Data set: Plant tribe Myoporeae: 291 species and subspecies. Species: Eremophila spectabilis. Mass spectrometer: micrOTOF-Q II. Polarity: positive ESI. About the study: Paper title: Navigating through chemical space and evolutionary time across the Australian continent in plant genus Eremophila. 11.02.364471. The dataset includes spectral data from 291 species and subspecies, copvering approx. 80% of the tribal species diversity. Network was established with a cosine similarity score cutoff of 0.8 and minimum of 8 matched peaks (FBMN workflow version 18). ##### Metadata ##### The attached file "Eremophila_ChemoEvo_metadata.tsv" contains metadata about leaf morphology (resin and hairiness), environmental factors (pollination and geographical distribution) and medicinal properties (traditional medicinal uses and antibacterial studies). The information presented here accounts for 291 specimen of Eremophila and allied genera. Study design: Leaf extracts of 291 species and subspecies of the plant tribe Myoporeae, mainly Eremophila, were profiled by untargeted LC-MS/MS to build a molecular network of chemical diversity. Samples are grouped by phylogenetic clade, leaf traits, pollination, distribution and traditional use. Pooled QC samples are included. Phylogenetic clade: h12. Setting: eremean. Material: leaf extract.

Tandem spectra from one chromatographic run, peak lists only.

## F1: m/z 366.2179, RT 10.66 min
# dominant, > 40 %
313.1790
# intermediate, 10–40 %
185.0909,199.1097,201.1232,225.1257,227.1385,237.1292,239.1455,253.1186,255.1399,267.1778,277.1588,285.1843,295.1678,314.1888
# minor, ≤ 10 %
109.1120,121.0630,121.1039,141.1008,147.1309,173.1062,175.1109,175.1441,185.1249,196.1048,213.1362,223.1167,236.2174,238.1257,241.1138,251.1756,254.1316,268.1752,269.1904,287.1470,313.3372

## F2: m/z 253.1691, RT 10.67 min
# dominant, > 40 %
69.0693,81.0687,93.0693,95.0838,105.0699,107.0845,109.0639,109.0990,119.0842,121.1007,123.1159,133.1010,235.1676
# intermediate, 10–40 %
67.0542,71.0477,79.0527,83.0832,91.0546,97.0633,123.0821,131.0827,135.0790,135.1187,137.0921,147.0808,147.1200,149.0939,151.1085,157.1008,161.0934,175.1114,175.1460,179.1057,189.1627,192.1112,217.1557

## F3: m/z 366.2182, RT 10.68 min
# dominant, > 40 %
313.1789
# intermediate, 10–40 %
139.0762,199.1130,225.1312,227.1429,237.1236,239.1401,241.1208,253.1199,255.1367,267.1723,277.1534,295.1733,314.1830,315.1854
# minor, ≤ 10 %
69.0309,87.0424,95.0929,99.0427,115.0362,151.0781,159.0754,174.0987,185.0974,200.1173,201.1256,203.1416,211.1211,213.1210,223.1124,269.1859,271.1569,278.1638,285.1845,296.1668,297.1851

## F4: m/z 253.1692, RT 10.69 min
# dominant, > 40 %
69.0693,81.0690,93.0695,95.0847,105.0702,107.0861,109.0644,109.1021,119.0849,123.0801,133.1008,151.1113,189.1639,235.1698
# intermediate, 10–40 %
67.0532,79.0536,91.0560,97.0637,121.1009,123.1155,125.0939,131.0831,135.0793,135.1141,137.0951,147.1174,149.0940,149.1309,161.0949,175.1096,175.1431,179.1050,192.1127,193.1233,193.1518,217.1566

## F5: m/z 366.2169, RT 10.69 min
# dominant, > 40 %
313.1795
# intermediate, 10–40 %
199.1106,225.1332,237.1215,239.1388,253.1283,255.1368,267.1786,277.1564,295.1741,314.1826
# minor, ≤ 10 %
85.0627,95.0839,107.0860,139.0730,145.0972,161.0955,173.1003,185.0988,192.1427,201.1307,211.1143,218.0928,227.1437,229.1485,233.1519,238.1319,268.2293,269.1838,271.2033,275.1701,285.1824,287.1985,296.1697,301.1816,315.1943

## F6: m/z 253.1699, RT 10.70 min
# dominant, > 40 %
69.0693,81.0694,93.0708,95.0867,105.0695,107.0866,109.0638,109.0994,119.0846,121.1001,133.0995,135.0786,137.0964,147.1149,189.1627,235.1704
# intermediate, 10–40 %
79.0522,83.0830,91.0542,97.0648,123.0815,123.1164,131.0847,135.1165,149.0959,149.1302,151.1149,159.1168,161.0972,173.1322,175.1099,175.1475,192.1141,193.1216,207.1729,217.1565

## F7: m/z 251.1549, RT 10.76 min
# dominant, > 40 %
95.0848
# intermediate, 10–40 %
67.0536,69.0701,81.0688,93.0697,105.0691,107.0857,109.0993,119.0872,123.0796,131.0823,133.1001,145.0995,147.1163,161.1021,191.1380
# minor, ≤ 10 %
91.0539,95.0502,96.0909,97.0641,109.0641,121.1002,135.0807,137.0928,139.0734,143.1095,149.1343,165.1220,175.1097,175.1465,177.0871,189.1612,193.1737,207.1747,217.1617,235.1697

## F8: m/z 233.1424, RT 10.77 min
# dominant, > 40 %
95.0849
# intermediate, 10–40 %
67.0541,81.0686,93.0689,105.0701,107.0857,109.0651,119.0887,121.0993,123.0790,133.1027,135.0802,147.1103
# minor, ≤ 10 %
69.0697,71.0474,95.0606,109.0971,128.0649,135.1166,135.8792,143.0847,145.0591,145.1035,149.0941,149.1297,157.0981,159.1170,161.0980,175.0821,191.1084

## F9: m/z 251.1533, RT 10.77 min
# dominant, > 40 %
95.0852
# intermediate, 10–40 %
67.0541,81.0687,93.0700,105.0689,107.0833,109.0652,119.0853,121.1038,131.0839,133.0990,135.0782,137.0933
# minor, ≤ 10 %
69.0713,79.0522,83.0497,83.0839,91.0557,95.0504,96.0900,109.1025,113.0594,123.0781,135.1112,145.1013,147.0839,147.1154,149.0929,149.1355,157.1002,161.0944,161.1287,175.1458,189.1597,191.0992,191.1453

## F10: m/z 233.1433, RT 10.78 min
# dominant, > 40 %
95.0848
# intermediate, 10–40 %
67.0542,91.0545,93.0693,107.0846,119.0860,121.1017,123.0801,131.0881,133.0975,145.1005,157.0996,175.1491
# minor, ≤ 10 %
69.0326,79.0539,81.0721,83.0860,96.0879,105.0695,109.0673,127.9893,135.0821,147.1159,149.0955,158.0760,161.0952,171.0887,175.1029,192.1133,199.1472,217.1579,220.1344

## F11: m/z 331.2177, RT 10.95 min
# dominant, > 40 %
157.1013,187.1472,223.1464
# intermediate, 10–40 %
97.0998,99.0423,119.0850,129.0558,131.0843,145.1027,158.1040,159.1167,169.1004,171.1161,183.1154,185.1305,197.1332,209.1333,211.1477,221.1379,224.1525,225.1619,239.1437,253.2006,263.1805,281.1879
# minor, ≤ 10 %
69.0349,95.0933,105.0709,137.0964,142.0779,143.0823,201.1303,207.1142,226.1700,264.1902,282.1987

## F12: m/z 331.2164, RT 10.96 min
# dominant, > 40 %
157.1006,223.1472
# intermediate, 10–40 %
97.1001,119.0855,129.0537,143.0853,145.1018,158.1047,159.1164,169.0996,171.1145,183.1153,185.1286,187.1486,197.1336,207.1168,209.1323,211.1452,221.1313,224.1540,225.1630,253.1944,263.1790,281.1878
# minor, ≤ 10 %
81.0706,95.0863,101.0598,105.0693,131.0860,142.0764,170.1103,172.1180,188.1498,201.1263,264.1783,282.1966

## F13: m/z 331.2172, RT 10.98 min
# dominant, > 40 %
157.1001,187.1482,223.1477
# intermediate, 10–40 %
105.0693,119.0841,129.0530,142.0778,145.0993,158.1045,159.1127,169.1009,171.1168,183.1152,185.1305,197.1319,207.1137,209.1324,211.1460,224.1516,225.1628,253.1904,263.1768,281.1908
# minor, ≤ 10 %
81.0729,95.0841,97.0997,101.0594,131.0853,139.0747,143.0888,188.1504,210.1414,221.1434,239.1433,282.1882,299.1960

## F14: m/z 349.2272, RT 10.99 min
# dominant, > 40 %
157.1002,223.1486
# intermediate, 10–40 %
97.1014,119.0846,145.1021,158.1035,169.1014,171.1197,183.1192,185.1300,187.1477,197.1331,207.1154,209.1308,211.1480,224.1482,225.1603,226.1619,253.1970,263.1765,281.1902,299.2003
# minor, ≤ 10 %
101.0584,105.0711,139.0755,142.0803,143.0819,159.1172,170.1056,175.1107,195.1150,205.1584,212.1536,221.1308,239.1432,271.2039

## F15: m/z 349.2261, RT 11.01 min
# dominant, > 40 %
157.1019,223.1481
# intermediate, 10–40 %
97.1017,119.0853,139.0746,143.0854,145.1017,158.1075,159.1124,169.1002,171.1164,175.1161,183.1177,185.1298,187.1481,197.1297,209.1318,211.1519,221.1314,224.1513,225.1602,263.1807,281.1890
# minor, ≤ 10 %
69.0340,93.0698,131.0852,141.0931,142.0735,207.1200,225.1229,226.1617,239.1420,253.1929,264.1876,282.1917,299.2011

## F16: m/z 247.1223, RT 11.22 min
# dominant, > 40 %
145.1019,159.1180,187.1117,201.1277,217.0861,229.1196,232.1068
# intermediate, 10–40 %
81.0696,93.0698,107.0803,119.0845,121.0631,131.0865,145.0614,147.0799,149.0605,149.0920,157.1011,159.0768,160.1189,161.0965,161.1292,168.0921,169.0982,171.1141,173.0926,173.1287,179.0695,183.1160,186.1028,202.1283,205.0806,214.0945,218.0936,231.1406,233.1131

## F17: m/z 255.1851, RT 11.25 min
# dominant, > 40 %
81.0687,93.0692,95.0857,105.0691,107.0847,109.1016,119.0851,121.1005,135.1154,145.1016,159.1167,161.1312,201.1635
# intermediate, 10–40 %
67.0529,69.0701,79.0543,85.0659,91.0564,97.0653,117.0708,123.0803,123.1137,125.0964,131.0852,133.1005,135.0813,137.0970,146.1061,147.1180,149.1320,163.1105,173.1316,175.1487,177.1633,191.1805,219.1723

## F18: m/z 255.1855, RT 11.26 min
# dominant, > 40 %
93.0699,95.0860,105.0694,107.0849,109.1012,119.0853,121.1008,135.1158,145.1002,159.1162,201.1645
# intermediate, 10–40 %
67.0542,69.0700,79.0525,81.0693,83.0853,85.0633,91.0549,97.1010,117.0718,123.0810,123.1147,125.0959,131.0845,133.1017,135.0807,137.0958,147.1176,149.1323,160.1176,161.1332,163.1111,175.1470,177.1638,191.1807,219.1750

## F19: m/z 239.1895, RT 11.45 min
# dominant, > 40 %
81.0697,93.0693,95.0867,107.0858,109.1008,111.0818,121.1016,147.1163
# intermediate, 10–40 %
67.0540,69.0695,71.0475,79.0541,83.0870,91.0552,97.0649,105.0684,108.0904,119.0851,123.0808,123.1169,133.1004,135.1142,137.0953,145.1012,149.1328,159.1166,161.1321,163.1096,163.1433,177.1629,203.1826
# minor, ≤ 10 %
77.0394,96.0895,97.0973,122.1061,137.1282

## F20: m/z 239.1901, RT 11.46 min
# dominant, > 40 %
81.0691,93.0708,95.0850,105.0703,107.0854,109.1008,111.0793,121.1006,147.1154
# intermediate, 10–40 %
67.0542,69.0702,79.0540,83.0856,91.0544,97.0647,119.0852,123.0821,123.1150,133.0999,135.1158,137.0945,149.1318,161.1308,163.1460,177.1660,203.1754
# minor, ≤ 10 %
108.0884,125.0944,137.1312,145.1016,148.1239,159.1161,160.1191,175.1467,204.1818,221.1862

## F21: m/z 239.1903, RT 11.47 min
# dominant, > 40 %
81.0705,93.0703,95.0852,105.0698,107.0851,109.1009,111.0799,119.0842,121.1007
# intermediate, 10–40 %
67.0541,69.0705,79.0532,85.0644,91.0547,96.0883,97.0638,123.0809,123.1163,133.0995,135.1144,147.1171,149.1321,159.1139,160.1202,161.1310,163.1489,177.1620,203.1793
# minor, ≤ 10 %
71.0506,83.0474,83.0861,112.0809,122.1033,137.0964,137.1364,221.1871

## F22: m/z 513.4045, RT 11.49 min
# dominant, > 40 %
221.1901
# intermediate, 10–40 %
177.1626,203.1787,222.1931,239.1994
# minor, ≤ 10 %
95.0825,105.0630,107.0843,147.1150,161.1313,178.1632,179.1360,193.1631,204.1844,219.1777,223.1283,237.1800,240.2006,259.1380

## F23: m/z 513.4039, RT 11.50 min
# dominant, > 40 %
203.1784,221.1894,239.1998
# intermediate, 10–40 %
177.1637,222.1945
# minor, ≤ 10 %
109.0964,147.1113,161.1389,165.1206,175.1092,193.2002,204.1852,223.1941,237.1846,238.1805,240.2067

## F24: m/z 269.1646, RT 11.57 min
# dominant, > 40 %
93.0692,107.0852,121.0982,123.0789,149.1307,191.1429
# intermediate, 10–40 %
69.0710,81.0684,85.0323,85.0616,91.0568,95.0846,97.0624,105.0709,109.0641,109.0997,117.0699,119.0866,123.1174,131.0845,135.0796,139.0723,145.0997,147.1154,149.0929,153.0946,161.1300,163.1452,165.0864,165.1262,173.1309,177.0996,192.1383,209.1506,215.1431,233.1495

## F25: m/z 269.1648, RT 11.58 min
# dominant, > 40 %
81.0695,93.0703,95.0863,107.0847,123.0795,149.1311,191.1432
# intermediate, 10–40 %
67.0525,69.0686,85.0271,85.0632,91.0558,105.0703,109.0640,109.1012,119.0837,121.0597,121.1014,123.1158,127.0770,131.0855,133.1014,135.0803,145.1011,147.1161,149.0992,150.1348,153.0904,163.1487,165.1265,173.1298,177.0902,209.1517,215.1426,233.1590
# minor, ≤ 10 %
165.0918

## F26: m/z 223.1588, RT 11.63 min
# dominant, > 40 %
93.0698,107.0853,121.1012,137.0959
# intermediate, 10–40 %
67.0542,69.0339,69.0694,79.0550,81.0694,83.0121,91.0560,95.0852,97.1000,105.0693,109.1015,111.0798,119.0841,123.0803,123.1135,135.0782,145.0977,147.1194
# minor, ≤ 10 %
71.0489,83.0817,97.0651,125.0939,135.1239,138.1014,139.0759,140.0872,149.0943,161.1564,162.1031,163.1108,163.1468,205.1560

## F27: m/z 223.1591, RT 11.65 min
# dominant, > 40 %
107.0855,137.0970
# intermediate, 10–40 %
69.0694,79.0539,81.0694,91.0558,93.0690,95.0861,105.0673,109.0639,109.1025,111.0821,119.0856,121.1017,123.0820,133.0938,135.0817,135.1142,138.1003,147.1148,149.0951
# minor, ≤ 10 %
67.0544,71.0505,77.0527,83.0111,83.0838,94.0732,97.0675,110.1053,121.0638,123.1181,125.0950,145.1024,147.0790,149.0313,205.1663

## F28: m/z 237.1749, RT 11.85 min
# dominant, > 40 %
81.0705,93.0694,109.0656,109.1015
# intermediate, 10–40 %
67.0522,69.0341,69.0707,79.0521,83.0854,91.0532,95.0863,97.0642,105.0709,107.0848,111.0806,119.0852,121.0627,121.1015,123.0799,123.1177,131.0852,133.1018,135.0826,135.1161,145.1038,161.1233,163.1117,219.1701
# minor, ≤ 10 %
110.1017,137.0954,139.0761,147.1153,159.1181,175.1492,176.1167,177.1276

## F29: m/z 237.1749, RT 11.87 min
# dominant, > 40 %
81.0695,109.0659,109.1005
# intermediate, 10–40 %
67.0542,69.0331,69.0700,79.0543,93.0693,95.0849,97.0649,105.0714,107.0856,110.1052,111.0818,117.0696,119.0852,121.0638,121.1016,123.0784,133.0994,135.0809,135.1163,145.1020,159.1136,161.1318,163.1113,219.1732
# minor, ≤ 10 %
83.0862,91.0566,123.1175,131.0879,137.0933,137.1348,149.0980,175.1464,177.1258

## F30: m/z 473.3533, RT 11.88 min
# dominant, > 40 %
237.1844
# intermediate, 10–40 %
219.1735,238.1892
# minor, ≤ 10 %
95.0832,109.1007,163.1086,201.1629,205.1708,217.1555,235.1808,239.1215,239.1937,417.7620,419.2188

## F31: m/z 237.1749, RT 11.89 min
# dominant, > 40 %
81.0690,109.0648,109.1009
# intermediate, 10–40 %
67.0540,69.0327,69.0703,79.0541,93.0703,95.0856,97.0631,105.0690,107.0857,110.1043,111.0813,119.0848,121.0634,121.0997,123.0803,123.1157,135.0795,135.1164,145.1014,163.1116
# minor, ≤ 10 %
83.0490,83.0858,91.0537,95.0484,110.0664,131.0861,133.1018,137.0945,149.0964,159.1175,161.1310,201.1621,219.1765

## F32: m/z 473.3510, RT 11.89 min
# dominant, > 40 %
237.1842
# intermediate, 10–40 %
219.1765,238.1900
# minor, ≤ 10 %
109.1005,220.1839

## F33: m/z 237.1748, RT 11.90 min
# dominant, > 40 %
109.0648,109.1012
# intermediate, 10–40 %
67.0540,69.0325,69.0698,79.0533,81.0694,93.0706,95.0851,97.0656,105.0707,107.0849,111.0793,119.0845,121.1027,123.0802,123.1143,135.0802,135.1168,145.1004,163.1125
# minor, ≤ 10 %
83.0496,83.0851,91.0534,95.0480,107.0474,110.1028,121.0665,131.0860,133.1021,149.0957,159.1151,161.1290,175.1467,201.1645,219.1752

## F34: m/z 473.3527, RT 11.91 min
# dominant, > 40 %
237.1856
# intermediate, 10–40 %
219.1726,238.1869
# minor, ≤ 10 %
109.1000,119.0956,220.1813,235.1900

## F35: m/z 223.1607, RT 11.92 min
# dominant, > 40 %
137.0955
# intermediate, 10–40 %
107.0858,109.1021,119.0852,138.0989
# minor, ≤ 10 %
67.0533,69.0669,79.0521,81.0706,82.0730,91.0542,92.0566,93.0677,95.0875,96.0890,105.0692,109.0639,120.1010,121.0637,121.1028,123.0816,131.0927,135.0804,145.0996,147.1201,149.1008,161.1315,187.2206

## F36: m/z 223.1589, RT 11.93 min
# dominant, > 40 %
137.0956
# intermediate, 10–40 %
91.0534,95.0861,107.0853,109.1004,119.0858,135.0820,138.0986
# minor, ≤ 10 %
67.0542,69.0750,71.0458,81.0692,83.0846,93.0701,96.1093,97.0623,105.0703,109.0647,111.0801,120.0853,121.0636,121.0963,123.0797,123.1206,131.0844,133.1033,139.1022,145.1006,147.1155,177.1613,205.1566

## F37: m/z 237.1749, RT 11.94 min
# dominant, > 40 %
81.0696,109.0649,109.1005
# intermediate, 10–40 %
67.0528,69.0338,69.0687,79.0534,83.0474,93.0700,95.0848,97.0658,105.0703,107.0864,111.0800,119.0856,121.0658,121.1004,123.0797,123.1157,135.0788,135.1163,145.0981,159.1136,163.1141
# minor, ≤ 10 %
83.0860,91.0558,95.0494,107.0480,110.0680,110.1059,125.0951,131.0833,137.0969,149.0951,161.1315,219.1756

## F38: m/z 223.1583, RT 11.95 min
# dominant, > 40 %
137.0963
# intermediate, 10–40 %
95.0862,107.0831,109.1018,119.0855,135.0792,138.1004
# minor, ≤ 10 %
67.0538,69.0685,71.0521,77.0402,79.0559,81.0705,91.0551,93.0681,96.0867,97.0649,105.0718,111.0810,120.0901,121.0634,121.1005,122.0687,123.1237,125.0961,131.0854,145.1008,147.1167,149.0979

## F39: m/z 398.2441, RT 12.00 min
# dominant, > 40 %
271.1672,303.1912,331.1886
# intermediate, 10–40 %
119.0857,129.0522,133.1008,139.0784,177.1318,179.1072,191.1363,201.1591,211.1460,227.1382,245.1659,257.1892,269.1516,272.1695,275.2064,285.1836,287.1692,289.1784,304.1962,313.1753,332.1897
# minor, ≤ 10 %
159.1134,173.1271,174.1251,198.1490,199.1457,219.1343,225.1626,239.1712,243.1711,261.1800,286.1868,305.2050

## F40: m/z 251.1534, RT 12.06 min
# dominant, > 40 %
151.0745
# intermediate, 10–40 %
83.0855,95.0854,159.0818,177.0939
# minor, ≤ 10 %
67.0553,69.0695,71.0471,81.0718,93.0710,105.0689,107.0838,109.0649,113.0940,119.0869,123.0787,131.0850,133.0984,135.0779,135.1157,145.1010,147.0789,147.1162,149.0951,152.0789,165.0921,173.0977,187.1462,215.1381
